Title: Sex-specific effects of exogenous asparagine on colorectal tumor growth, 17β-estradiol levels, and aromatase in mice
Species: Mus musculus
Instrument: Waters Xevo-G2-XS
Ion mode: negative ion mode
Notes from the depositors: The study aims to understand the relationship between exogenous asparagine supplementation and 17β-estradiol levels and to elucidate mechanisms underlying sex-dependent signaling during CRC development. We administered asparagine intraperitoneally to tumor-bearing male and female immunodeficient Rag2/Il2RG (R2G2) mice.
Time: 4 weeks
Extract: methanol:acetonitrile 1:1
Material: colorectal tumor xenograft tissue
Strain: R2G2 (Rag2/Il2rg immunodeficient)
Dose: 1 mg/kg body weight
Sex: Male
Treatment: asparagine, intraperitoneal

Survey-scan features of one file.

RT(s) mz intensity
396 655.068 1.7e3
396 345.028 1.2e3
396 323.044 1.1e3
396 306.075 7.1e3
397 132.029 1.0e4
397 248.971 2.4e3
398 287.046 1.4e3
398 328.057 1.1e3
401 634.068 3.6e3
401 346.053 1.4e3
401 316.530 1.3e3
402 116.005 1.9e3
403 304.525 1.3e3
404 610.056 4.4e3
408 248.971 2.5e3
409 323.027 3.7e3
410 538.036 2.0e3
410 650.062 1.0e4
410 324.527 6.7e3
410 672.043 2.4e3
413 304.058 1.2e3
413 321.085 2.0e3
413 255.232 1.1e3
413 353.073 1.1e3
414 248.971 2.4e3
419 609.070 1.5e3
419 346.052 2.7e3
419 495.084 2.6e3
420 304.030 1.2e3
421 248.971 2.4e3
422 429.055 5.5e3
423 173.006 2.4e3
423 129.017 3.6e3
423 476.549 1.6e3
424 274.100 1.4e3
424 274.103 1.6e3
424 168.989 4.6e3
424 338.986 2.6e3
425 649.078 5.9e3
425 324.035 4.8e3
426 266.954 4.3e3
426 174.935 3.6e3
426 196.921 1.2e3
426 98.954 1.2e3
426 194.925 9.2e3
426 266.957 4.2e3
426 540.051 1.5e3
427 726.021 1.7e3
428 563.120 5.3e3
428 326.977 6.5e3
428 302.530 3.6e3
428 963.123 1.7e3
429 481.055 1.0e4
429 628.053 3.7e3
429 494.046 1.2e3
430 322.041 5.4e3
431 229.009 9.9e3
431 459.028 1.8e3
431 210.999 1.4e3
431 323.027 1.8e3
431 399.006 1.6e3
432 535.032 1.2e3
432 733.174 1.2e3
433 535.038 1.1e3
433 337.031 1.1e3
433 650.063 1.4e3
434 476.056 1.2e3
435 487.099 1.8e3
435 585.073 1.1e3
435 248.971 2.3e3
435 428.026 2.3e3
435 470.546 1.1e3
435 476.062 1.1e3
436 497.101 8.4e3
436 300.045 3.4e3
436 341.106 5.1e3
436 383.117 4.2e3
436 613.135 3.2e3
436 161.043 1.9e3
436 443.137 1.6e3
436 469.542 1.1e4
436 563.180 6.8e3
436 425.126 1.6e3
437 699.112 2.7e3
437 940.091 1.4e3
437 549.164 4.1e3
438 292.917 1.4e3
438 496.059 1.1e3
438 96.968 5.4e3
438 326.985 1.1e3
439 962.136 1.6e3
439 480.563 6.2e3
439 194.944 2.9e3
439 158.923 1.1e3
439 176.933 5.0e3
439 273.036 3.0e3
439 248.971 2.2e3
440 325.031 1.4e3
440 291.987 1.2e3
440 467.088 9.9e3
